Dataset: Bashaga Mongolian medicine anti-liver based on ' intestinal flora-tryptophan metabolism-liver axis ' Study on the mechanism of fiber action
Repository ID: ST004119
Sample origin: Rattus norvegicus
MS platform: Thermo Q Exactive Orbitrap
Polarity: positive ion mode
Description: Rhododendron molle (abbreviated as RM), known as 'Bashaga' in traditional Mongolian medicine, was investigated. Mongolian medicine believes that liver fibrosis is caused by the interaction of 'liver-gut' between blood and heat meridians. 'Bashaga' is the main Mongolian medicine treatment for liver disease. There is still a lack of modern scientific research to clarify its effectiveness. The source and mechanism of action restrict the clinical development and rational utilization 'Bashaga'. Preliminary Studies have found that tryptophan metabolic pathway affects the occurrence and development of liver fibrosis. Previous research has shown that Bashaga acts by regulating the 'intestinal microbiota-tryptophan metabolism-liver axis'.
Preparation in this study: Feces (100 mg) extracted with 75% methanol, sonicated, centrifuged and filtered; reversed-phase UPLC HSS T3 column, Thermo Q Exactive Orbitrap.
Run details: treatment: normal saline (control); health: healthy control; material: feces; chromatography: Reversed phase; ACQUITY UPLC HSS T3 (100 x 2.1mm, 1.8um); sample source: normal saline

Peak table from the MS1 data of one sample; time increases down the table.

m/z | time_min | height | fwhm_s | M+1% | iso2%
140.9515 | 0.07 | 1.2e6 | 11 | - | -
131.9301 | 0.07 | 1.2e6 | 54 | - | -
199.9756 | 0.07 | 7.1e5 | 15 | - | -
154.9671 | 0.07 | 7.1e5 | 50 | - | -
172.9567 | 0.07 | 5.9e5 | 15 | - | -
176.9596 | 0.11 | 1.2e6 | 54 | - | -
167.9670 | 0.14 | 8.5e4 | 7 | - | -
427.3577 | 0.22 | 1.0e5 | 15 | - | -
513.8181 | 0.22 | 8.3e4 | 48 | - | -
159.9624 | 0.47 | 2.0e5 | 33 | - | -
168.0137 | 0.54 | 8.3e4 | 33 | - | -
155.9749 | 0.65 | 1.1e6 | 58 | - | -
130.1594 | 0.65 | 9.6e5 | 32 | - | -
178.9910 | 0.65 | 5.2e5 | 58 | - | -
141.9543 | 0.65 | 1.5e5 | 13 | - | -
277.9048 | 0.65 | 1.0e5 | 28 | - | -
131.9703 | 0.65 | 9.3e4 | 13 | - | -
159.9764 | 0.76 | 1.0e5 | 33 | - | -
113.9684 | 0.76 | 1.0e5 | 39 | - | -
113.9600 | 0.79 | 1.0e5 | 15 | - | -
221.9310 | 0.97 | 1.7e6 | 12 | - | -
318.9088 | 0.97 | 1.2e6 | 12 | - | -
145.0097 | 0.97 | 9.2e5 | 8 | - | -
249.9259 | 0.97 | 7.9e5 | 12 | - | -
204.9283 | 0.97 | 5.4e5 | 10 | - | -
251.9514 | 0.97 | 5.0e5 | 12 | - | -
230.9278 | 0.97 | 5.0e5 | 12 | - | -
147.1625 | 0.97 | 3.0e5 | 12 | - | -
230.8901 | 1.01 | 7.6e5 | 12 | - | -
241.9644 | 1.01 | 6.6e5 | 8 | - | -
204.9684 | 1.01 | 6.1e5 | 10 | - | -
317.9006 | 1.01 | 5.4e5 | 8 | - | -
296.9660 | 1.01 | 5.3e5 | 10 | - | -
214.9123 | 1.01 | 4.9e5 | 8 | - | -
146.9967 | 1.01 | 3.7e5 | 10 | - | -
271.9167 | 1.01 | 3.2e5 | 12 | - | -
266.9116 | 1.01 | 2.3e5 | 10 | - | -
308.2182 | 1.01 | 1.5e5 | 15 | - | -
372.9442 | 1.04 | 1.8e6 | 8 | - | -
258.9640 | 1.04 | 1.7e6 | 8 | 22 | 32
284.9255 | 1.04 | 1.7e6 | 8 | - | -
468.9140 | 1.04 | 1.6e6 | 8 | - | -
260.0104 | 1.04 | 1.6e6 | 8 | - | -
245.9949 | 1.04 | 1.6e6 | 8 | - | -
398.9063 | 1.04 | 1.6e6 | 8 | - | -
270.9454 | 1.04 | 1.6e6 | 10 | 26 | 38
470.9124 | 1.04 | 1.5e6 | 8 | - | -
263.0101 | 1.04 | 1.5e6 | 10 | 14 | -
469.9147 | 1.04 | 1.5e6 | 8 | - | -
174.0251 | 1.04 | 1.4e6 | 8 | - | -
269.9489 | 1.04 | 1.4e6 | 10 | - | -
373.9451 | 1.04 | 1.4e6 | 8 | - | -
382.9288 | 1.04 | 1.3e6 | 8 | - | -
374.9415 | 1.04 | 1.3e6 | 8 | - | -
191.9898 | 1.04 | 1.3e6 | 8 | - | -
192.9867 | 1.04 | 1.3e6 | 8 | - | -
348.9419 | 1.04 | 1.3e6 | 10 | - | -
440.9191 | 1.04 | 1.2e6 | 8 | - | -
214.9178 | 1.04 | 1.2e6 | 10 | - | -
120.9812 | 1.04 | 1.2e6 | 8 | - | -
248.9008 | 1.04 | 1.2e6 | 12 | - | -
183.9631 | 1.04 | 1.1e6 | 8 | - | -
214.0049 | 1.04 | 1.1e6 | 8 | - | -
162.9940 | 1.04 | 1.1e6 | 8 | - | -
167.0130 | 1.04 | 1.1e6 | 10 | - | -
442.9166 | 1.04 | 1.1e6 | 8 | - | -
232.9285 | 1.04 | 1.0e6 | 8 | - | -
423.9549 | 1.04 | 1.0e6 | 8 | - | -
332.9642 | 1.04 | 1.0e6 | 8 | - | -
312.9204 | 1.04 | 9.2e5 | 8 | - | -
111.0062 | 1.04 | 9.1e5 | 8 | - | -
305.9703 | 1.04 | 9.1e5 | 8 | - | -
246.9788 | 1.04 | 9.0e5 | 8 | - | -
262.0071 | 1.04 | 8.8e5 | 8 | - | -
242.9508 | 1.04 | 8.5e5 | 8 | - | -
184.9601 | 1.04 | 8.5e5 | 15 | - | -
124.0248 | 1.04 | 8.3e5 | 8 | - | -
303.9375 | 1.04 | 8.1e5 | 8 | - | -
404.9339 | 1.04 | 7.5e5 | 8 | - | -
304.9338 | 1.04 | 6.9e5 | 8 | - | -
108.9618 | 1.04 | 6.8e5 | 8 | - | -
156.0507 | 1.04 | 6.2e5 | 8 | - | -
309.9746 | 1.04 | 6.2e5 | 8 | - | -
149.9531 | 1.04 | 6.0e5 | 8 | - | -
162.0076 | 1.04 | 5.9e5 | 8 | - | -
220.9438 | 1.04 | 5.7e5 | 8 | - | -
116.9888 | 1.04 | 5.7e5 | 8 | - | -
557.8979 | 1.04 | 5.2e5 | 8 | - | -
188.9560 | 1.04 | 4.9e5 | 8 | - | -
130.0120 | 1.04 | 4.5e5 | 10 | - | -
160.0458 | 1.04 | 2.7e5 | 8 | - | -
350.9398 | 1.04 | 2.2e5 | 8 | - | -
126.1029 | 1.08 | 1.2e6 | 6 | - | -
244.9470 | 1.08 | 1.1e6 | 12 | - | -
306.9666 | 1.08 | 9.1e5 | 10 | - | -
133.0348 | 1.08 | 6.2e5 | 10 | - | -
129.9794 | 1.08 | 6.1e5 | 12 | - | -
314.9533 | 1.08 | 5.5e5 | 8 | - | -
152.0327 | 1.08 | 5.1e5 | 10 | - | -
116.9856 | 1.08 | 4.9e5 | 6 | - | -
